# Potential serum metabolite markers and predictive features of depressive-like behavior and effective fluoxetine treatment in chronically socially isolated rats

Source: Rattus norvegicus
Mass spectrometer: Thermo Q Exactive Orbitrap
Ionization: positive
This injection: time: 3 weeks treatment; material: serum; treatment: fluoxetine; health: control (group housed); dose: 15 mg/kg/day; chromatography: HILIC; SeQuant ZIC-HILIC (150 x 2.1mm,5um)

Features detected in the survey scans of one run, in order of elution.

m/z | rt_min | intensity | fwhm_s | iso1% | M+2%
76.0756 | 10.39 | 8.0e4 | 30 | - | -
256.2992 | 10.39 | 8.0e4 | 20 | - | -
366.3354 | 10.39 | 7.8e4 | 20 | - | -
164.0914 | 10.39 | 6.8e4 | 13 | - | -
146.0597 | 10.39 | 5.0e4 | 23 | - | -
125.9375 | 10.45 | 1.3e6 | 13 | - | -
123.0852 | 10.45 | 8.3e5 | 46 | - | -
123.0550 | 10.45 | 7.5e5 | 13 | - | -
79.9894 | 10.45 | 7.4e5 | 13 | - | -
127.9349 | 10.45 | 6.1e5 | 13 | - | -
280.1383 | 10.45 | 5.1e5 | 20 | - | -
86.0598 | 10.45 | 4.1e5 | 13 | - | -
146.1172 | 10.45 | 1.9e5 | 20 | - | -
195.1224 | 10.45 | 1.6e5 | 13 | - | -
188.0914 | 10.45 | 8.1e4 | 17 | - | -
204.1338 | 10.45 | 7.5e4 | 13 | - | -
83.0803 | 10.45 | 5.5e4 | 23 | - | -
222.1133 | 10.45 | 5.4e4 | 23 | - | -
75.0997 | 10.45 | 5.0e4 | 20 | - | -
138.0911 | 10.45 | 4.9e4 | 13 | - | -
142.1224 | 10.45 | 4.6e4 | 23 | - | -
83.0483 | 10.45 | 3.4e4 | 23 | - | -
134.0809 | 10.50 | 1.1e6 | 13 | - | -
194.1173 | 10.50 | 4.3e5 | 20 | - | -
82.0525 | 10.50 | 4.7e4 | 23 | - | -
196.0731 | 10.56 | 6.5e5 | 13 | - | -
158.0400 | 10.56 | 5.8e5 | 13 | - | -
157.0452 | 10.56 | 4.1e5 | 13 | - | -
259.0919 | 10.56 | 4.0e5 | 13 | - | -
176.0105 | 10.56 | 2.8e5 | 13 | - | -
233.0781 | 10.56 | 2.3e5 | 23 | - | -
534.2944 | 10.56 | 1.7e5 | 17 | - | -
191.9820 | 10.56 | 1.4e5 | 17 | - | -
146.1649 | 10.56 | 1.2e5 | 17 | - | -
189.0520 | 10.56 | 1.0e5 | 13 | - | -
562.3261 | 10.56 | 9.5e4 | 13 | - | -
168.0386 | 10.56 | 9.2e4 | 26 | - | -
139.9144 | 10.56 | 7.5e4 | 13 | - | -
83.0652 | 10.56 | 7.0e4 | 23 | - | -
79.9860 | 10.56 | 5.0e4 | 13 | - | -
176.1133 | 10.56 | 4.9e4 | 13 | - | -
77.0911 | 10.56 | 3.6e4 | 23 | - | -
112.8955 | 10.61 | 1.1e6 | 20 | - | -
212.9558 | 10.61 | 5.0e5 | 17 | - | -
280.8178 | 10.61 | 4.7e5 | 17 | - | -
114.8924 | 10.61 | 3.0e5 | 20 | - | -
282.8153 | 10.61 | 2.4e5 | 17 | - | -
448.7402 | 10.61 | 1.7e5 | 13 | - | -
190.9116 | 10.61 | 1.7e5 | 17 | - | -
380.8778 | 10.61 | 1.3e5 | 13 | - | -
214.9538 | 10.61 | 8.3e4 | 13 | - | -
143.0813 | 10.61 | 8.1e4 | 20 | - | -
83.0517 | 10.61 | 6.8e4 | 17 | - | -
82.0416 | 10.61 | 5.1e4 | 23 | - | -
277.1044 | 10.61 | 5.1e4 | 13 | - | -
93.0446 | 10.61 | 3.2e4 | 23 | - | -
794.6133 | 10.67 | 1.6e6 | 13 | - | -
796.6117 | 10.67 | 1.4e6 | 13 | - | -
294.8425 | 10.67 | 1.2e6 | 13 | - | -
546.7262 | 10.67 | 9.2e5 | 13 | - | -
878.5747 | 10.67 | 8.9e5 | 13 | - | -
462.7649 | 10.67 | 7.6e5 | 13 | - | -
880.5728 | 10.67 | 7.4e5 | 13 | - | -
166.9504 | 10.67 | 6.4e5 | 17 | - | -
630.6875 | 10.67 | 5.7e5 | 13 | - | -
79.9918 | 10.67 | 5.1e5 | 13 | - | -
304.8620 | 10.67 | 4.6e5 | 13 | - | -
210.8817 | 10.67 | 4.4e5 | 13 | - | -
127.0500 | 10.67 | 3.9e5 | 13 | - | -
274.8726 | 10.67 | 3.6e5 | 20 | - | -
378.8035 | 10.67 | 3.5e5 | 13 | - | -
126.9206 | 10.67 | 3.5e5 | 13 | - | -
220.9010 | 10.67 | 3.2e5 | 13 | - | -
136.9400 | 10.67 | 3.0e5 | 13 | - | -
80.9866 | 10.67 | 2.2e5 | 16 | - | -
358.8336 | 10.67 | 1.8e5 | 13 | - | -
442.7949 | 10.67 | 1.6e5 | 17 | - | -
534.6988 | 10.67 | 1.2e5 | 13 | - | -
227.1385 | 10.67 | 8.1e4 | 23 | - | -
79.9922 | 10.73 | 3.0e5 | 10 | - | -
219.1333 | 10.73 | 1.1e5 | 23 | - | -
276.8704 | 10.73 | 9.0e4 | 13 | - | -
247.1281 | 10.78 | 4.8e5 | 10 | - | -
140.9947 | 10.78 | 3.1e5 | 19 | - | -
102.0911 | 10.83 | 1.4e6 | 13 | - | -
442.1693 | 10.83 | 8.4e5 | 10 | - | -
162.1373 | 10.83 | 4.8e5 | 19 | - | -
162.1451 | 10.83 | 3.3e5 | 16 | - | -
220.0884 | 10.83 | 2.2e5 | 39 | - | -
85.0273 | 10.83 | 1.8e5 | 16 | - | -
426.2162 | 10.89 | 6.3e5 | 13 | - | -
144.0650 | 10.89 | 5.2e5 | 19 | - | -
166.0861 | 10.89 | 3.8e5 | 46 | - | -
60.0809 | 10.89 | 3.7e5 | 16 | - | -
60.0800 | 10.89 | 3.2e5 | 16 | - | -
100.1114 | 10.89 | 2.6e5 | 16 | - | -
184.0938 | 10.94 | 1.5e6 | 16 | - | -
168.0430 | 10.94 | 1.4e6 | 10 | - | -
162.1253 | 10.94 | 8.7e5 | 16 | - | -
162.1342 | 10.94 | 7.5e5 | 16 | - | -
162.0965 | 10.94 | 7.4e5 | 19 | - | -
134.0811 | 10.94 | 6.4e5 | 13 | - | -
83.0578 | 10.94 | 5.7e5 | 19 | - | -
60.0806 | 10.94 | 4.4e5 | 16 | - | -
162.1411 | 10.94 | 4.1e5 | 13 | - | -
171.1490 | 10.94 | 2.7e5 | 23 | - | -
240.1049 | 10.94 | 1.2e5 | 23 | - | -
122.0711 | 11.00 | 1.2e6 | 39 | - | -
64.0158 | 11.00 | 1.1e6 | 16 | - | -
144.0477 | 11.00 | 5.7e5 | 36 | - | -
162.0888 | 11.00 | 5.5e5 | 23 | - | -
266.1145 | 11.00 | 3.1e5 | 39 | - | -
154.9898 | 11.00 | 2.2e5 | 26 | - | -
245.1492 | 11.00 | 2.0e5 | 19 | - | -
61.0285 | 11.00 | 9.8e4 | 62 | - | -
69.0447 | 11.00 | 9.3e4 | 29 | - | -
182.9849 | 11.05 | 7.6e5 | 23 | - | -
83.0627 | 11.05 | 6.0e5 | 56 | - | -
179.0619 | 11.05 | 2.9e5 | 26 | - | -
197.0005 | 11.05 | 2.0e5 | 26 | - | -
209.0535 | 11.05 | 2.0e5 | 32 | - | -
138.9949 | 11.05 | 1.9e5 | 23 | - | -
83.0683 | 11.05 | 9.0e4 | 36 | - | -
158.1173 | 11.10 | 1.1e6 | 16 | - | -
64.0154 | 11.10 | 1.1e6 | 10 | - | -
144.9820 | 11.10 | 9.3e5 | 19 | - | -
88.0755 | 11.10 | 6.0e5 | 19 | - | -
207.0568 | 11.10 | 5.7e5 | 29 | - | -
125.0150 | 11.10 | 5.7e5 | 29 | - | -
166.0414 | 11.10 | 5.1e5 | 26 | - | -
70.0651 | 11.10 | 4.9e5 | 19 | - | -
130.1589 | 11.10 | 4.6e5 | 32 | - | -
146.9802 | 11.10 | 4.3e5 | 23 | - | -
60.0558 | 11.10 | 4.1e5 | 19 | - | -
138.0547 | 11.10 | 3.9e5 | 10 | - | -
102.1276 | 11.10 | 1.7e5 | 52 | - | -
86.0598 | 11.16 | 8.3e5 | 13 | - | -
114.0548 | 11.16 | 3.1e5 | 19 | - | -
83.0530 | 11.16 | 9.2e4 | 19 | - | -
181.0080 | 11.21 | 1.7e5 | 55 | - | -
270.9770 | 11.26 | 1.6e6 | 42 | 7 | -
106.0391 | 11.26 | 1.4e6 | 16 | - | -
160.9680 | 11.26 | 6.9e5 | 39 | - | -
105.0451 | 11.26 | 6.8e5 | 39 | - | -
430.9376 | 11.26 | 2.3e5 | 39 | - | -
105.0525 | 11.26 | 1.9e5 | 39 | - | -
352.8967 | 11.26 | 1.8e5 | 42 | - | -
132.9999 | 11.26 | 1.6e5 | 39 | - | -
526.9318 | 11.26 | 1.5e5 | 36 | - | -
105.0340 | 11.26 | 1.4e5 | 39 | - | -
90.9670 | 11.26 | 1.3e5 | 36 | - | -
556.8584 | 11.26 | 1.2e5 | 42 | - | -
90.9851 | 11.26 | 1.1e5 | 39 | - | -
85.0669 | 11.26 | 8.7e4 | 23 | - | -
775.9145 | 11.32 | 1.7e6 | 13 | - | -
226.9394 | 11.32 | 1.5e6 | 36 | - | -
226.9421 | 11.32 | 1.5e6 | 39 | - | -
175.0451 | 11.32 | 1.5e6 | 16 | - | -
65.0128 | 11.32 | 1.3e6 | 32 | - | -
843.9011 | 11.32 | 1.2e6 | 13 | - | -
881.8777 | 11.32 | 1.2e6 | 13 | - | -
104.9922 | 11.32 | 1.2e6 | 39 | - | -
102.0548 | 11.32 | 1.2e6 | 13 | - | -
690.3893 | 11.32 | 1.1e6 | 13 | - | -
74.0599 | 11.32 | 1.1e6 | 19 | - | -
94.0619 | 11.32 | 1.1e6 | 13 | - | -
792.3702 | 11.32 | 1.0e6 | 13 | - | -
131.0813 | 11.32 | 9.4e5 | 13 | - | -
656.3957 | 11.32 | 8.5e5 | 13 | - | -
724.3830 | 11.32 | 8.3e5 | 13 | - | -
205.0555 | 11.32 | 7.0e5 | 16 | - | -
296.9424 | 11.32 | 7.0e5 | 39 | - | -
158.9570 | 11.32 | 6.9e5 | 39 | - | -
807.3743 | 11.32 | 5.0e5 | 13 | - | -
82.0262 | 11.32 | 4.5e5 | 36 | - | -
125.0757 | 11.32 | 4.0e5 | 16 | - | -
588.4090 | 11.32 | 3.7e5 | 13 | - | -
146.0186 | 11.32 | 3.6e5 | 39 | - | -
294.9210 | 11.32 | 3.1e5 | 36 | - | -
105.0480 | 11.32 | 3.0e5 | 39 | - | -
792.8693 | 11.32 | 3.0e5 | 13 | - | -
513.9193 | 11.32 | 2.9e5 | 39 | - | -
241.9701 | 11.32 | 2.9e5 | 29 | - | -
160.0342 | 11.32 | 2.0e5 | 26 | - | -
105.0300 | 11.32 | 1.9e5 | 29 | - | -
85.6482 | 11.32 | 1.7e5 | 19 | - | -
62.9818 | 11.32 | 1.3e5 | 29 | - | -
90.9692 | 11.32 | 9.7e4 | 29 | - | -
64.0137 | 11.37 | 1.6e6 | 16 | - | -
62.9865 | 11.37 | 1.1e6 | 16 | - | -
241.1541 | 11.37 | 8.5e5 | 16 | - | -
70.5404 | 11.37 | 8.0e5 | 16 | - | -
105.0470 | 11.37 | 5.3e5 | 26 | - | -
362.9020 | 11.37 | 4.6e5 | 36 | - | -
64.0110 | 11.37 | 3.6e5 | 19 | - | -
64.0214 | 11.37 | 2.9e5 | 36 | - | -
158.9550 | 11.37 | 2.5e5 | 39 | - | -
80.9477 | 11.37 | 2.5e5 | 52 | - | -
202.9899 | 11.37 | 2.4e5 | 42 | - | -
420.8840 | 11.37 | 2.2e5 | 42 | - | -
158.9726 | 11.37 | 1.9e5 | 19 | - | -
226.9296 | 11.37 | 1.6e5 | 36 | - | -
284.9094 | 11.37 | 1.5e5 | 32 | - | -
105.0506 | 11.37 | 1.0e5 | 39 | - | -
355.0456 | 11.43 | 1.4e6 | 13 | - | -
105.0384 | 11.43 | 1.3e6 | 36 | - | -
105.0459 | 11.43 | 1.2e6 | 39 | - | -
474.9390 | 11.43 | 5.0e5 | 42 | - | -
105.0372 | 11.43 | 4.1e5 | 45 | - | -
362.9068 | 11.43 | 3.8e5 | 32 | - | -
294.9250 | 11.43 | 2.7e5 | 39 | - | -
710.3718 | 11.43 | 2.3e5 | 29 | - | -
746.8868 | 11.43 | 2.0e5 | 26 | - | -
566.8415 | 11.43 | 1.9e5 | 32 | - | -
814.8765 | 11.43 | 1.8e5 | 16 | - | -
158.9527 | 11.43 | 1.8e5 | 32 | - | -
458.9445 | 11.43 | 1.3e5 | 32 | - | -
784.8645 | 11.48 | 1.2e6 | 32 | 14 | -
811.8506 | 11.48 | 8.6e5 | 23 | 22 | -
852.8515 | 11.48 | 8.3e5 | 32 | 18 | -
771.3505 | 11.48 | 7.6e5 | 23 | - | -
675.8763 | 11.48 | 6.8e5 | 26 | - | -
635.3762 | 11.48 | 6.6e5 | 26 | - | -
158.9585 | 11.48 | 6.4e5 | 39 | - | -
226.9361 | 11.48 | 6.2e5 | 39 | - | -
839.3377 | 11.48 | 6.2e5 | 29 | 158 | -
709.8692 | 11.48 | 6.2e5 | 26 | - | -
703.3637 | 11.48 | 5.7e5 | 32 | - | -
845.8430 | 11.48 | 5.7e5 | 23 | 19 | -
669.3706 | 11.48 | 5.7e5 | 26 | 56 | -
873.3310 | 11.48 | 5.6e5 | 26 | - | -
78.0946 | 11.48 | 5.2e5 | 32 | - | -
406.9519 | 11.48 | 5.0e5 | 42 | - | -
158.9708 | 11.48 | 4.4e5 | 39 | - | -
542.9263 | 11.48 | 3.9e5 | 42 | - | -
90.9803 | 11.48 | 3.5e5 | 42 | - | -
610.9133 | 11.48 | 3.4e5 | 32 | - | -
812.3521 | 11.48 | 3.3e5 | 29 | 57 | -
532.8937 | 11.48 | 3.3e5 | 39 | - | -
85.6488 | 11.48 | 3.2e5 | 23 | - | -
176.0655 | 11.48 | 2.3e5 | 23 | - | -
132.9869 | 11.48 | 2.0e5 | 26 | - | -
90.7300 | 11.48 | 2.0e5 | 39 | - | -
93.2029 | 11.48 | 1.9e5 | 26 | - | -
107.7267 | 11.48 | 1.9e5 | 39 | - | -
676.3778 | 11.48 | 1.7e5 | 16 | - | -
594.9181 | 11.48 | 1.5e5 | 32 | - | -
124.7235 | 11.48 | 1.3e5 | 29 | - | -
446.9328 | 11.48 | 1.3e5 | 32 | - | -
105.0132 | 11.48 | 1.2e5 | 36 | - | -
141.7201 | 11.48 | 1.2e5 | 32 | - | -
390.9565 | 11.48 | 1.1e5 | 26 | - | -
805.3438 | 11.54 | 8.1e5 | 26 | - | -
743.8631 | 11.54 | 7.5e5 | 26 | 14 | -
777.8569 | 11.54 | 7.4e5 | 29 | 16 | -
90.9799 | 11.54 | 6.6e5 | 29 | - | -
294.9316 | 11.54 | 6.3e5 | 32 | - | -
641.8823 | 11.54 | 6.3e5 | 26 | - | -
601.3832 | 11.54 | 4.2e5 | 29 | 41 | -
338.9643 | 11.54 | 3.1e5 | 42 | - | -
607.8886 | 11.54 | 3.0e5 | 29 | - | -
678.9002 | 11.54 | 2.9e5 | 32 | - | -
567.3892 | 11.54 | 2.8e5 | 23 | - | -
778.3574 | 11.54 | 2.2e5 | 26 | 54 | -
64.0091 | 11.54 | 2.0e5 | 23 | - | -
90.9813 | 11.54 | 1.6e5 | 42 | - | -
105.0539 | 11.54 | 1.3e5 | 29 | - | -
73.7333 | 11.54 | 1.3e5 | 39 | - | -
64.0057 | 11.54 | 1.2e5 | 23 | - | -
64.0239 | 11.54 | 8.5e4 | 29 | - | -
110.0269 | 11.59 | 7.0e5 | 10 | - | -
879.8370 | 11.59 | 4.1e5 | 32 | - | -
573.8952 | 11.59 | 2.4e5 | 26 | - | -
152.0700 | 11.59 | 2.2e5 | 23 | - | -
178.0447 | 11.59 | 1.7e5 | 13 | - | -
362.8956 | 11.59 | 1.5e5 | 36 | - | -
122.0574 | 11.59 | 9.0e4 | 39 | - | -
146.1649 | 11.59 | 8.9e4 | 23 | - | -
140.0679 | 11.64 | 1.4e6 | 19 | - | -
153.9906 | 11.64 | 1.3e6 | 10 | - | -
737.3573 | 11.64 | 7.5e5 | 26 | - | -
64.0127 | 11.64 | 5.8e5 | 13 | - | -
221.9780 | 11.64 | 4.4e5 | 13 | - | -
445.9318 | 11.64 | 3.9e5 | 36 | - | -
217.1042 | 11.64 | 3.6e5 | 49 | - | -
64.0218 | 11.64 | 3.2e5 | 19 | - | -
518.3209 | 11.64 | 1.9e5 | 23 | - | -
131.9979 | 11.64 | 1.7e5 | 19 | - | -
744.3645 | 11.64 | 1.6e5 | 32 | 64 | -
692.8323 | 11.64 | 8.3e4 | 23 | - | -
354.8941 | 11.64 | 6.1e4 | 23 | - | -
689.9166 | 11.70 | 1.3e6 | 10 | - | -
757.9040 | 11.70 | 1.1e6 | 10 | - | -
288.0069 | 11.70 | 6.7e5 | 10 | - | -
764.3782 | 11.70 | 3.2e5 | 10 | - | -
798.8737 | 11.70 | 1.9e5 | 13 | - | -
730.8894 | 11.70 | 1.6e5 | 36 | - | -
241.0165 | 11.75 | 1.3e6 | 13 | - | -
151.0475 | 11.75 | 9.7e5 | 13 | - | -
260.0113 | 11.75 | 9.2e5 | 13 | - | -
220.0197 | 11.75 | 9.1e5 | 10 | - | -
198.0379 | 11.75 | 8.3e5 | 10 | - | -
219.0973 | 11.75 | 7.1e5 | 10 | - | -
154.0740 | 11.75 | 4.6e5 | 13 | - | -
130.0615 | 11.75 | 2.5e5 | 26 | - | -
107.0601 | 11.75 | 1.0e5 | 36 | - | -
231.1698 | 11.81 | 1.3e6 | 13 | - | -
83.0576 | 11.81 | 4.2e5 | 13 | - | -
365.1046 | 11.81 | 2.0e5 | 13 | - | -
433.0919 | 11.81 | 1.0e5 | 20 | - | -
874.9492 | 11.86 | 3.5e5 | 10 | 116 | -
864.4599 | 11.86 | 3.1e5 | 13 | - | -
852.9667 | 11.86 | 2.4e5 | 13 | - | -
239.0133 | 11.86 | 1.6e5 | 29 | - | -
304.8935 | 11.86 | 1.5e5 | 29 | - | -
273.1667 | 11.86 | 7.7e4 | 29 | - | -
274.0589 | 11.91 | 7.5e5 | 13 | - | -
235.0660 | 11.91 | 5.5e5 | 13 | - | -
203.0521 | 11.91 | 5.1e5 | 16 | - | -
186.1056 | 11.91 | 4.3e5 | 10 | - | -
223.1061 | 11.91 | 7.3e4 | 49 | - | -
142.0861 | 11.91 | 6.2e4 | 85 | - | -
115.0694 | 11.91 | 5.2e4 | 106 | - | -
255.9772 | 11.97 | 1.5e6 | 13 | - | -
101.0707 | 11.97 | 1.1e6 | 16 | - | -
192.0370 | 11.97 | 7.6e5 | 10 | - | -
213.0841 | 11.97 | 6.7e5 | 10 | - | -
72.0807 | 11.97 | 5.6e5 | 58 | - | -
110.0198 | 11.97 | 3.6e5 | 23 | - | -
241.0288 | 11.97 | 1.9e5 | 29 | - | -
202.1070 | 11.97 | 5.9e4 | 33 | - | -
67.0291 | 11.97 | 5.2e4 | 116 | - | -
148.0732 | 12.02 | 1.4e6 | 13 | - | -
152.0315 | 12.02 | 1.1e6 | 13 | - | -
288.0535 | 12.02 | 1.0e6 | 13 | - | -
102.0548 | 12.02 | 7.8e5 | 19 | - | -
83.0577 | 12.02 | 5.2e5 | 26 | - | -
187.9903 | 12.02 | 3.2e5 | 13 | - | -
304.1493 | 12.02 | 2.5e5 | 10 | - | -
207.0137 | 12.02 | 2.4e5 | 13 | - | -
125.0708 | 12.02 | 2.1e5 | 13 | - | -
80.0494 | 12.02 | 1.6e5 | 23 | - | -
82.0650 | 12.02 | 1.2e5 | 10 | - | -
130.0649 | 12.02 | 1.0e5 | 29 | - | -
83.0803 | 12.02 | 7.7e4 | 26 | - | -
304.0993 | 12.02 | 6.2e4 | 13 | - | -
126.0183 | 12.02 | 4.2e4 | 33 | - | -
104.1068 | 12.08 | 1.3e6 | 29 | - | -
79.0429 | 12.08 | 9.2e5 | 13 | - | -
144.0653 | 12.08 | 1.0e5 | 115 | - | -
542.3208 | 12.08 | 8.8e4 | 23 | - | -
74.0963 | 12.13 | 1.7e6 | 26 | - | -
149.0264 | 12.13 | 1.2e6 | 13 | - | -
113.1071 | 12.13 | 7.1e5 | 16 | - | -
72.0807 | 12.13 | 6.4e5 | 20 | - | -
141.1132 | 12.13 | 5.6e5 | 46 | - | -
283.1392 | 12.13 | 5.1e5 | 13 | - | -
60.0558 | 12.13 | 4.5e5 | 42 | - | -
166.0861 | 12.13 | 4.4e5 | 82 | 12 | -
173.0782 | 12.13 | 4.1e5 | 132 | - | -
158.1173 | 12.13 | 3.5e5 | 92 | - | -
139.1188 | 12.13 | 2.3e5 | 115 | - | -
318.0639 | 12.13 | 2.1e5 | 10 | - | -
222.1136 | 12.13 | 2.0e5 | 115 | - | -
102.1276 | 12.13 | 1.6e5 | 926 | - | -
124.0998 | 12.13 | 1.4e5 | 176 | - | -
127.0121 | 12.13 | 1.4e5 | 839 | - | -
345.0748 | 12.13 | 1.3e5 | 13 | - | -
76.0756 | 12.13 | 1.0e5 | 287 | - | -
282.1177 | 12.13 | 9.9e4 | 20 | - | -
111.0915 | 12.13 | 9.6e4 | 72 | - | -
175.1074 | 12.13 | 8.8e4 | 29 | - | -
140.0704 | 12.13 | 6.9e4 | 76 | - | -
133.0316 | 12.13 | 6.3e4 | 69 | - | -
299.1820 | 12.13 | 5.7e4 | 29 | - | -
129.1044 | 12.13 | 5.4e4 | 62 | - | -
121.0839 | 12.13 | 4.5e4 | 33 | - | -
116.0340 | 12.19 | 1.1e6 | 10 | - | -
84.0806 | 12.19 | 6.8e5 | 72 | - | -
146.0809 | 12.19 | 6.4e5 | 59 | - | -
74.0236 | 12.19 | 5.9e5 | 13 | - | -
130.1588 | 12.19 | 5.6e5 | 62 | - | -
277.0375 | 12.19 | 5.6e5 | 13 | - | -
130.0860 | 12.19 | 5.4e5 | 49 | - | -
304.0484 | 12.19 | 5.2e5 | 10 | - | -
82.0480 | 12.19 | 3.4e5 | 95 | - | -
203.1022 | 12.19 | 2.9e5 | 13 | - | -
496.3385 | 12.19 | 2.8e5 | 26 | 25 | -
134.0575 | 12.19 | 2.7e5 | 10 | - | -
154.0205 | 12.19 | 2.4e5 | 10 | - | -
157.0605 | 12.19 | 2.0e5 | 10 | - | -
138.0546 | 12.19 | 1.6e5 | 23 | - | -
189.0866 | 12.19 | 1.6e5 | 10 | - | -
79.9896 | 12.19 | 1.5e5 | 85 | - | -
520.3390 | 12.19 | 1.5e5 | 73 | 34 | -
758.5673 | 12.19 | 1.3e5 | 123 | - | -
157.0969 | 12.19 | 1.1e5 | 59 | - | -
110.0599 | 12.19 | 1.1e5 | 123 | - | -
240.1055 | 12.19 | 1.0e5 | 99 | - | -
251.0995 | 12.19 | 8.4e4 | 23 | - | -
